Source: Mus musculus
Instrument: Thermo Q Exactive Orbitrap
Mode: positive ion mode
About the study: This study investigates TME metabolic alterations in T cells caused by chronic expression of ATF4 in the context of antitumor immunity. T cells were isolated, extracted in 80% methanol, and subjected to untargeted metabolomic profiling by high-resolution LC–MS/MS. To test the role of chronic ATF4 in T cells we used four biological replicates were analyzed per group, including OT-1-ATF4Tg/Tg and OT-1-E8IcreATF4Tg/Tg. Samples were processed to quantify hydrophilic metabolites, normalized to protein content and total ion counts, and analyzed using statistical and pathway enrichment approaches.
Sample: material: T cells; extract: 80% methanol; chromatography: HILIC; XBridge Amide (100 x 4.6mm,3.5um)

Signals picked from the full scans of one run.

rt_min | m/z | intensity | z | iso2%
7.29 | 278.1706 | 1.1e5 | - | -
7.29 | 316.1748 | 8.1e4 | - | -
7.29 | 213.1958 | 8.1e4 | - | -
7.29 | 166.0788 | 6.5e4 | - | -
7.29 | 297.2894 | 4.4e4 | - | -
7.29 | 190.0973 | 4.3e4 | - | -
7.29 | 284.2326 | 3.5e4 | - | -
7.29 | 140.0815 | 3.1e4 | - | -
7.29 | 272.1501 | 2.6e4 | - | -
7.31 | 247.0575 | 1.3e5 | - | -
7.31 | 316.2720 | 6.3e4 | - | -
7.31 | 226.1280 | 5.5e4 | - | -
7.34 | 132.0976 | 5.5e5 | - | -
7.34 | 168.1016 | 1.3e5 | - | -
7.34 | 159.0764 | 4.3e4 | - | -
7.34 | 244.7864 | 3.9e4 | - | -
7.34 | 137.9482 | 3.4e4 | - | -
7.34 | 213.1130 | 2.9e4 | - | -
7.34 | 297.2164 | 2.8e4 | - | -
7.34 | 196.1080 | 2.7e4 | - | -
7.37 | 112.8957 | 6.8e5 | - | -
7.37 | 96.9218 | 4.0e5 | - | -
7.37 | 414.2145 | 1.9e5 | - | -
7.37 | 114.8926 | 1.5e5 | - | -
7.37 | 132.1191 | 1.4e5 | - | -
7.37 | 118.0826 | 1.3e5 | - | -
7.37 | 98.9187 | 1.2e5 | - | -
7.37 | 169.0969 | 8.9e4 | - | -
7.37 | 166.0803 | 7.9e4 | - | -
7.37 | 231.1428 | 7.7e4 | - | -
7.37 | 184.1807 | 7.6e4 | - | -
7.37 | 228.1704 | 6.6e4 | - | -
7.37 | 246.7838 | 5.7e4 | - | -
7.37 | 183.1239 | 5.1e4 | - | -
7.37 | 121.9743 | 4.8e4 | - | -
7.37 | 83.0581 | 4.6e4 | - | -
7.37 | 230.8097 | 4.4e4 | - | -
7.37 | 182.0314 | 4.3e4 | - | -
7.37 | 270.1097 | 3.8e4 | - | -
7.37 | 116.8908 | 3.4e4 | - | -
